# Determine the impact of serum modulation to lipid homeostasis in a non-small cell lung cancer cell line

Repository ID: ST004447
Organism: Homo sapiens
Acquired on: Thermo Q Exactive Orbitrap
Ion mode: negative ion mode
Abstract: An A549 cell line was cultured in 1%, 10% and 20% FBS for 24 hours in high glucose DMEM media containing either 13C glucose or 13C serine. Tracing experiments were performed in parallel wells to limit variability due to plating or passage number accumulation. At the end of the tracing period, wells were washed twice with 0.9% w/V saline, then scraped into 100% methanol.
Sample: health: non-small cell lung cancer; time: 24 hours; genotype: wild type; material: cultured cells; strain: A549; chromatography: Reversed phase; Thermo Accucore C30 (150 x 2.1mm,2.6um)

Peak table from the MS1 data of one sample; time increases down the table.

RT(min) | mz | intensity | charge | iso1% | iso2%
25.73 | 1073.199 | 5.2e4 | - | - | -
25.73 | 507.122 | 4.6e4 | - | - | -
25.74 | 749.141 | 2.1e5 | - | - | -
25.74 | 999.262 | 8.3e4 | - | - | -
25.74 | 905.200 | 6.9e4 | - | - | -
25.74 | 527.467 | 6.5e4 | - | - | -
25.74 | 808.222 | 5.5e4 | - | - | -
25.74 | 866.170 | 4.7e4 | - | - | -
25.74 | 609.559 | 4.4e4 | - | - | -
25.74 | 1033.227 | 4.4e4 | - | - | -
25.76 | 1045.718 | 5.5e4 | - | - | -
25.76 | 1046.207 | 5.0e4 | - | - | -
25.77 | 495.479 | 5.8e4 | - | - | -
25.77 | 719.132 | 5.8e4 | - | - | -
25.77 | 723.163 | 5.6e4 | - | - | -
25.77 | 1050.226 | 5.2e4 | - | - | -
25.78 | 609.172 | 1.2e5 | - | - | -
25.78 | 1014.180 | 6.3e4 | - | - | -
25.78 | 802.156 | 4.7e4 | - | - | -
25.78 | 523.510 | 4.6e4 | - | - | -
25.79 | 506.126 | 6.2e4 | - | - | -
25.79 | 825.194 | 5.3e4 | - | - | -
25.79 | 555.499 | 5.3e4 | - | - | -
25.80 | 439.416 | 6.0e4 | - | - | -
25.81 | 1071.226 | 4.6e4 | - | - | -
25.81 | 524.136 | 4.3e4 | - | - | -
25.82 | 655.119 | 4.8e4 | - | - | -
25.84 | 649.145 | 7.9e4 | - | - | -
25.84 | 1114.240 | 5.0e4 | - | - | -
25.84 | 659.149 | 4.9e4 | - | - | -
25.84 | 485.100 | 4.6e4 | - | - | -
25.85 | 783.145 | 5.8e4 | - | - | -
25.85 | 869.181 | 5.2e4 | - | - | -
25.85 | 1169.227 | 4.4e4 | - | - | -
25.86 | 423.103 | 1.8e5 | - | - | -
25.86 | 969.213 | 4.6e4 | - | - | -
25.87 | 1045.720 | 5.4e4 | - | - | -
25.88 | 296.890 | 4.9e4 | - | - | -
25.90 | 1101.238 | 4.5e4 | - | - | -
25.92 | 553.504 | 4.5e4 | - | - | -
